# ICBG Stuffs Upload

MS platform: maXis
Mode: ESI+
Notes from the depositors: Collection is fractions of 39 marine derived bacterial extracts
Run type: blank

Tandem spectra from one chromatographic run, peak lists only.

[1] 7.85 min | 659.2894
30-100%:
659.286
5-30%:
172.148, 172.151, 186.131, 225.116, 343.010, 382.343, 402.969, 443.026, 544.634, 656.610, 656.958, 657.446, 657.489

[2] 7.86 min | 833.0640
30-100%:
831.058, 831.175, 833.056
5-30%:
382.342, 422.341, 422.370, 436.366, 437.452, 438.310, 535.973, 829.168, 830.092, 830.170, 831.545

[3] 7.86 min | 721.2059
30-100%:
172.150, 719.542, 721.196
5-30%:
172.190, 173.148, 225.043, 239.064, 321.223, 382.347, 577.009, 595.940, 718.136, 718.454, 719.134

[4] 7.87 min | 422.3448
30-100%:
422.344
5-30%:
91.054, 149.044, 153.039, 167.083, 175.104, 181.093, 293.113
0-5%:
167.061, 193.193, 255.230, 272.144, 296.021, 331.119

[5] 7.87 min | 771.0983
30-100%:
376.318, 771.089
5-30%:
225.041, 368.326, 369.294, 371.161, 372.366, 374.303, 382.348, 422.337, 423.346, 767.486, 767.537, 768.512

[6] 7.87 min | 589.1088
30-100%:
155.041, 207.033, 219.124, 294.183, 363.169, 390.226, 391.972, 544.430, 562.362, 586.240, 586.379, 587.354, 587.421, 589.103

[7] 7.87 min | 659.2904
30-100%:
147.065, 149.041, 172.148, 400.986, 593.086, 656.922, 657.442, 659.284
5-30%:
262.183, 281.033, 328.959, 474.986, 612.311, 657.489

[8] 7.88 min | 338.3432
30-100%:
93.082, 100.078, 114.094, 121.098, 123.119, 139.113, 168.154, 226.176, 235.042, 252.978, 254.962, 267.000, 268.980, 271.004

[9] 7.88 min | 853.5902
30-100%:
382.348, 455.290, 853.586
5-30%:
149.045, 167.056, 172.150, 383.344, 412.227, 422.335, 451.382, 453.285, 456.295, 457.295, 851.597

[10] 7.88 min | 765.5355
30-100%:
765.534
5-30%:
172.152, 368.330, 369.294, 371.150, 422.343, 763.523
0-5%:
370.306, 382.353, 383.352, 399.384, 761.618, 762.481, 763.674

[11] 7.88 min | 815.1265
30-100%:
422.339, 815.120
5-30%:
382.343, 383.347, 413.263, 414.190, 414.272, 414.430, 419.305, 423.346, 424.341, 811.552, 812.172, 813.151

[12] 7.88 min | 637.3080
30-100%:
149.047, 401.230, 504.365, 534.975, 535.972, 633.446, 634.461, 635.442
5-30%:
223.060, 226.041, 285.006, 337.020, 356.309, 526.173

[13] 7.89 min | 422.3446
30-100%:
422.343
5-30%:
167.052, 192.972, 296.161, 403.344
0-5%:
138.021, 146.978, 149.043, 171.131, 253.027, 261.854, 313.212, 345.973, 417.121

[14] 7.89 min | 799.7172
30-100%:
382.350, 383.353, 400.361
5-30%:
172.152, 190.161, 384.351, 401.362, 402.358
0-5%:
103.058, 131.088, 146.099, 149.100, 191.165, 403.357

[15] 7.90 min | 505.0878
30-100%:
147.064, 149.044, 384.955, 400.983, 401.983, 402.968, 418.997, 420.005, 502.381
5-30%:
167.055, 225.038, 385.958, 403.963, 420.987

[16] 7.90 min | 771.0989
30-100%:
376.319, 382.347, 771.092
5-30%:
149.041, 223.055, 368.335, 369.303, 369.331, 371.164, 374.301, 422.345, 423.350, 767.521, 768.534

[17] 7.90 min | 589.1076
30-100%:
109.122, 127.132, 149.042, 187.915, 223.027, 382.362, 383.351, 386.959, 386.990, 404.983, 406.975, 586.701, 587.412, 589.100

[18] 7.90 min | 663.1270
30-100%:
661.484, 663.126
5-30%:
148.075, 149.044, 172.150, 172.175, 174.148, 253.014, 260.186, 276.194, 359.197, 630.777, 660.546, 661.149

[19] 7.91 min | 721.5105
30-100%:
721.507
5-30%:
172.149, 325.273, 719.489
0-5%:
149.043, 173.158, 195.091, 211.022, 246.167, 477.999, 596.930, 701.340, 718.454, 719.549

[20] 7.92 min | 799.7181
30-100%:
382.350, 400.361
5-30%:
172.152, 190.161, 383.353, 384.352, 401.363, 402.358
0-5%:
131.090, 146.100, 149.099, 356.295, 385.349, 403.357

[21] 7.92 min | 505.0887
30-100%:
149.046, 400.984, 401.987, 402.970, 418.992, 419.991, 502.378
5-30%:
209.009, 225.046, 326.967, 384.953, 385.948, 403.967, 420.993

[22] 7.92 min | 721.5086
30-100%:
721.505
5-30%:
172.151, 173.154, 719.492, 719.537
0-5%:
339.172, 422.325, 438.311, 601.403, 718.339, 718.450, 718.556, 719.156, 719.264

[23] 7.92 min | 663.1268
30-100%:
661.483, 663.122
5-30%:
100.078, 173.131, 225.028, 264.160, 400.969, 461.938, 478.956, 648.431, 650.941, 660.415, 661.343, 661.564

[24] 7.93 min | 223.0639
30-100%:
191.001, 192.003, 207.035, 209.012
5-30%:
98.093, 123.991, 147.031, 151.029, 162.966, 177.960, 178.958, 180.983, 196.973, 210.014

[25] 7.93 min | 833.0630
30-100%:
830.168, 831.060, 831.184, 833.064
5-30%:
382.349, 422.343, 430.259, 431.306, 432.325, 433.320, 434.326, 594.945, 829.173, 831.526

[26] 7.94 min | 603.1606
30-100%:
603.156
5-30%:
172.152, 386.958, 601.411, 601.463
0-5%:
167.050, 218.089, 285.020, 328.970, 441.328, 472.059, 600.549, 601.424, 601.559

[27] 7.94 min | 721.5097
30-100%:
721.508
5-30%:
172.152
0-5%:
125.835, 142.120, 149.055, 233.001, 246.172, 325.270, 717.989, 718.568, 719.165, 719.224, 719.492, 719.540

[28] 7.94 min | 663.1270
30-100%:
661.485, 663.124
5-30%:
173.131, 262.176, 284.118, 341.042, 358.320, 382.350, 458.900, 535.053, 661.210, 661.344, 661.589, 661.623

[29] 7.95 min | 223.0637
30-100%:
191.001, 194.996, 196.973, 207.029, 209.010
5-30%:
55.004, 114.921, 115.005, 133.011, 164.986, 170.037, 178.964, 192.999, 214.953

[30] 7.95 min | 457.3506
30-100%:
457.352
5-30%:
133.051, 149.044, 151.085, 167.052, 199.122, 252.991, 253.974, 255.967, 266.993, 268.970, 270.993, 455.291, 455.430

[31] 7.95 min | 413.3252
30-100%:
149.046, 151.025, 413.322
5-30%:
133.012, 168.056, 172.153, 225.072, 268.977, 270.996, 299.067, 300.074, 323.268, 396.364, 411.387

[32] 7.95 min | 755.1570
30-100%:
755.157
5-30%:
353.273, 382.353, 383.344, 400.375, 422.348, 424.349, 738.138, 752.022, 752.204, 753.078, 753.184, 753.346, 753.489

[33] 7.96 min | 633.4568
30-100%:
633.455
5-30%:
629.906, 631.445, 631.458, 631.540
0-5%:
149.041, 207.033, 229.002, 286.684, 302.215, 505.368, 630.532, 630.761, 631.421

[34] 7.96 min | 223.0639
30-100%:
191.000, 207.030, 209.012
5-30%:
119.001, 151.024, 164.990, 169.031, 178.967, 180.981, 192.000, 192.996, 210.012, 210.986, 211.010

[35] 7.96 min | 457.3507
30-100%:
457.350
5-30%:
149.044, 167.056, 193.028, 222.938, 225.030, 252.985, 254.960, 255.965, 268.977, 270.989, 271.992, 315.153, 455.317

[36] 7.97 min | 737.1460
30-100%:
172.151, 382.349, 383.352, 735.496, 737.142
5-30%:
149.039, 339.158, 393.324, 400.362, 402.356, 422.337, 423.330, 735.191, 735.206

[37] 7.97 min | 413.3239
30-100%:
149.043, 413.322
5-30%:
133.014, 151.024, 236.957, 252.981, 253.021, 270.995, 285.008, 285.037, 299.065, 396.364, 408.046, 410.476

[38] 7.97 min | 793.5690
30-100%:
172.151, 382.350, 400.361, 422.341, 793.564
5-30%:
190.163, 393.302, 397.326, 423.345, 594.940, 669.957, 790.986, 791.544, 791.833

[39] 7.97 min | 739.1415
30-100%:
382.352, 402.356, 735.501, 736.504, 737.144, 739.134
5-30%:
210.221, 344.994, 383.352, 422.338, 423.344, 736.981, 737.349, 737.485

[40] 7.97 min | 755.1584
30-100%:
382.351, 752.202, 753.124, 753.186, 755.155
5-30%:
383.352, 400.354, 422.341, 751.178, 751.375, 751.492, 753.103, 753.292, 753.520

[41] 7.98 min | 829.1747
30-100%:
422.341, 423.346, 424.341, 425.343, 427.248, 829.172
5-30%:
382.350, 426.345, 429.262, 795.534, 825.862, 826.209, 826.539, 827.103

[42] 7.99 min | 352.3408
30-100%:
99.064, 190.999, 225.043
5-30%:
91.031, 100.067, 101.067, 121.101, 127.095, 143.117, 209.010, 209.087, 261.263, 269.967, 269.990

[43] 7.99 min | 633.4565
30-100%:
633.454
5-30%:
631.444
0-5%:
95.084, 172.146, 173.133, 234.165, 308.158, 400.434, 415.037, 538.388, 566.734, 615.412, 630.534, 630.879

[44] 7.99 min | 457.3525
30-100%:
457.349
5-30%:
119.955, 133.049, 133.104, 149.049, 150.050, 228.236, 254.958, 270.996, 315.157, 363.056, 445.374, 452.355, 455.306

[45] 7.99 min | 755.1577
30-100%:
752.202, 755.155
5-30%:
356.260, 373.000, 382.357, 400.363, 422.340, 751.184, 751.495, 751.987, 752.278, 752.502, 753.075, 753.188

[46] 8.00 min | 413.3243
30-100%:
151.023, 413.322
5-30%:
113.854, 132.078, 133.010, 147.075, 149.043, 151.044, 163.118, 168.056, 252.982, 285.002, 286.006, 411.254

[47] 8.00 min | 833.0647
30-100%:
830.177, 831.062, 831.176, 833.057
5-30%:
167.056, 382.354, 422.339, 429.275, 434.336, 436.362, 438.292, 829.174, 829.514, 831.534

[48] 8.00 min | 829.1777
30-100%:
422.339, 423.342, 424.342, 425.345, 829.172
5-30%:
383.349, 426.347, 427.246, 429.254, 825.530, 826.534, 827.070, 827.188, 827.462

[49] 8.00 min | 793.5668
30-100%:
172.154, 382.348, 793.559
5-30%:
149.048, 190.161, 225.037, 393.299, 397.334, 400.357, 418.987, 422.340, 790.535, 791.129, 791.568

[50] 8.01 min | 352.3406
30-100%:
109.102, 127.094, 207.035, 209.007, 225.042
5-30%:
93.074, 97.029, 123.118, 131.045, 147.152, 161.143, 211.191, 227.021, 307.299

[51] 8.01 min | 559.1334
30-100%:
559.128
5-30%:
209.011, 212.238, 216.117, 223.055, 225.043, 234.127, 252.979, 300.062, 301.060, 357.071, 556.509, 557.445, 557.533

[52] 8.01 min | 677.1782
30-100%:
677.172
5-30%:
149.039, 149.059, 220.197, 261.144, 348.216, 422.342, 573.352, 650.099, 673.421, 673.958, 674.108, 675.097, 675.471

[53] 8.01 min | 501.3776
30-100%:
172.152, 501.376
5-30%:
133.046, 149.046, 151.036, 167.057, 173.152, 223.116, 382.348, 400.985, 402.355, 402.966, 418.995, 499.358

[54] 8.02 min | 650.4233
30-100%:
172.150, 647.444, 648.188, 648.357, 648.445, 650.420
5-30%:
133.102, 149.046, 173.148, 270.992, 283.053, 299.030, 647.542, 648.547

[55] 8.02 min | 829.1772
30-100%:
422.344, 423.344, 424.342, 829.179
5-30%:
149.043, 382.355, 383.349, 425.335, 426.345, 427.327, 825.867, 826.204, 826.540, 827.024

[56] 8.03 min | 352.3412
30-100%:
225.041
5-30%:
95.084, 99.062, 101.063, 113.079, 130.107, 190.995, 201.159, 207.032, 209.014, 223.064, 254.233, 284.282, 313.994

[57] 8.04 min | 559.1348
30-100%:
223.065, 234.134, 422.342, 559.132
5-30%:
133.044, 207.030, 225.043, 227.033, 344.978, 354.347, 358.069, 412.341, 430.351, 556.536

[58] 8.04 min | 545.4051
30-100%:
545.401
5-30%:
202.108, 543.386
0-5%:
98.044, 146.096, 149.049, 172.149, 209.087, 223.067, 340.341, 381.148, 400.981, 402.978, 411.338

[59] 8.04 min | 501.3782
30-100%:
172.151, 501.377
5-30%:
149.043, 151.025, 173.153, 225.039, 382.346, 400.981, 402.357, 499.365
0-5%:
133.047, 368.368, 384.953, 418.990

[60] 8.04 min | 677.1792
30-100%:
677.175
5-30%:
167.053, 225.037, 382.353, 673.453, 673.933, 674.383, 675.191, 675.464
0-5%:
281.026, 446.945, 488.348, 632.361, 675.340

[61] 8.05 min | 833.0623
30-100%:
831.063, 831.170, 833.061
5-30%:
149.044, 172.150, 382.353, 422.345, 431.181, 433.179, 437.340, 438.316, 829.176, 830.171, 830.248

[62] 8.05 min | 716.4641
30-100%:
172.152, 716.461
5-30%:
149.047, 150.040, 251.095, 285.998, 325.275, 384.337, 418.997, 536.989, 713.449, 714.168, 714.454, 714.494

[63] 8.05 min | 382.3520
30-100%:
172.151, 382.349
5-30%:
148.115, 170.135, 173.153
0-5%:
102.074, 120.084, 121.082, 128.089, 130.105, 150.131, 174.151, 340.304, 341.298

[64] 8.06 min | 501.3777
30-100%:
172.151, 501.376
5-30%:
120.085, 149.044, 151.024, 167.052, 173.151, 382.342, 383.352, 400.981, 402.955, 499.360
0-5%:
174.144, 400.361

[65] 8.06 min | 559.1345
30-100%:
207.069, 225.046, 227.041, 234.128, 422.343, 430.354, 544.440, 555.854, 556.534, 556.584, 557.482, 559.132
5-30%:
223.057, 557.297

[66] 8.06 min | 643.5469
30-100%:
643.547
5-30%:
133.051, 149.044, 161.081, 167.054, 177.078, 195.084, 641.422, 641.934
0-5%:
149.099, 175.095, 203.123, 223.116, 471.409

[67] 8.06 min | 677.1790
30-100%:
677.173
5-30%:
130.152, 382.347, 673.432, 673.938, 673.946, 674.763, 675.107, 675.466, 675.544
0-5%:
268.131, 346.995, 357.349, 383.359

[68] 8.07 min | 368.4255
30-100%:
368.424
5-30%:
268.978, 285.002
0-5%:
118.065, 157.105, 266.966, 281.053, 285.029, 287.308, 310.312, 324.327, 346.324, 347.206, 350.839

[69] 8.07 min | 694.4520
30-100%:
694.444
5-30%:
149.041, 225.048, 283.262, 311.293, 366.278, 382.348, 460.949, 461.941, 461.980, 478.973, 483.283, 691.495, 692.495

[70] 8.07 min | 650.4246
30-100%:
172.150, 647.189, 648.359, 648.431, 648.474, 650.422
5-30%:
252.984, 266.991, 283.257, 324.087, 647.262, 647.367, 647.443, 648.181

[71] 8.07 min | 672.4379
30-100%:
672.433
5-30%:
54.025, 135.978, 172.149, 250.073, 255.230, 268.979, 352.741, 383.349, 418.996, 534.970, 669.429, 670.456, 670.616

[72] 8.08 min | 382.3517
30-100%:
172.152, 382.349
5-30%:
148.116, 173.153, 340.304
0-5%:
100.056, 118.067, 120.084, 128.086, 146.100, 170.135, 171.132, 174.147, 341.304

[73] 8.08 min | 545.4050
30-100%:
545.401
5-30%:
146.098, 202.110, 220.117, 223.064, 543.387
0-5%:
207.069, 227.152, 263.124, 281.139, 341.339, 456.405, 530.426, 531.422

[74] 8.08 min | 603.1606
30-100%:
603.156
5-30%:
149.043, 202.136, 227.031, 274.149, 285.018, 382.339, 382.352, 393.221, 432.363, 601.406, 601.431, 601.445, 601.466

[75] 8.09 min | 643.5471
30-100%:
643.545
5-30%:
103.057, 133.049, 135.031, 149.045, 161.083, 167.056, 177.074, 195.085, 205.107, 340.299, 471.419, 641.430, 641.920

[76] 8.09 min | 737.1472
30-100%:
402.353, 735.512, 737.144
5-30%:
172.151, 173.151, 246.160, 382.349, 383.352, 400.362, 422.341, 499.138, 527.307, 733.477, 734.528

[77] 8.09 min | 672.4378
30-100%:
672.433
5-30%:
98.095, 167.054, 223.056, 246.169, 250.074, 262.221, 267.000, 325.088, 359.054, 516.808, 650.408, 669.760, 670.446

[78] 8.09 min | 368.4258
30-100%:
368.425
5-30%:
268.973, 281.045, 323.940
0-5%:
65.958, 146.102, 200.150, 203.186, 256.225, 284.041, 324.313, 333.708, 352.322, 366.191

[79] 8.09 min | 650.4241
30-100%:
648.185, 648.354, 648.469, 650.424
5-30%:
172.152, 173.150, 177.083, 246.164, 284.997, 285.030, 299.020, 324.089, 647.184, 647.460

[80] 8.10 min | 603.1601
30-100%:
603.156
5-30%:
143.961, 223.065, 271.003, 382.346, 517.441, 601.348, 601.428, 601.447, 601.467
0-5%:
194.999, 348.110, 349.800, 351.216

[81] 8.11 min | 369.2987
30-100%:
369.294
5-30%:
107.919, 148.082, 191.035, 223.030, 223.065, 238.152, 248.995, 264.969, 268.023, 268.969, 285.010, 324.334, 344.683

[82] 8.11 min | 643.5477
30-100%:
643.546
5-30%:
131.089, 133.049, 149.045, 161.083, 167.055, 175.096, 177.074, 195.085, 205.108, 471.409, 640.435, 641.431, 641.940

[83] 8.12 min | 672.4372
30-100%:
672.434
5-30%:
172.148, 266.999, 299.060, 355.071, 398.124, 430.337, 670.451, 670.595
0-5%:
286.011, 289.936, 400.985, 534.976, 616.081

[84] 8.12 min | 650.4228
30-100%:
650.424
5-30%:
172.150, 177.109, 254.982, 270.995, 299.019, 368.380, 647.184, 647.362, 647.455, 648.174, 648.353, 648.459, 648.519

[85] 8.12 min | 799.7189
30-100%:
382.351, 400.361
5-30%:
172.152, 190.162, 383.352, 384.353, 401.363, 402.360
0-5%:
103.057, 131.088, 146.100, 149.099, 191.164, 356.296

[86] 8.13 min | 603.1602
30-100%:
603.155
5-30%:
149.075, 219.174, 225.080, 265.062, 289.174, 312.298, 387.043, 600.392, 600.456, 600.552, 601.390, 601.438, 601.481

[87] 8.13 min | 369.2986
30-100%:
285.005, 299.066, 369.297
5-30%:
99.064, 100.025, 116.060, 121.108, 177.880, 223.077, 225.046, 255.223, 266.993, 303.010, 327.173

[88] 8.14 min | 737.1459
30-100%:
172.153, 402.360, 735.512, 737.143
5-30%:
174.147, 336.318, 339.283, 382.350, 400.360, 401.359, 422.368, 733.527, 734.488, 735.431

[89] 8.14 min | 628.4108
30-100%:
628.408
5-30%:
167.053, 210.213, 266.995, 270.277, 285.011, 290.141, 300.056, 324.145, 348.215, 355.075, 382.347, 383.350, 624.896

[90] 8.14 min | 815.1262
30-100%:
422.340, 423.347, 815.122
5-30%:
301.144, 382.351, 413.267, 414.304, 415.288, 418.373, 422.398, 424.344, 811.165, 812.160, 813.153

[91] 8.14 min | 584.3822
30-100%:
584.384
5-30%:
109.113, 167.054, 208.037, 225.040, 227.038, 255.222, 260.184, 262.083, 283.259, 326.974, 344.970, 582.375, 582.395
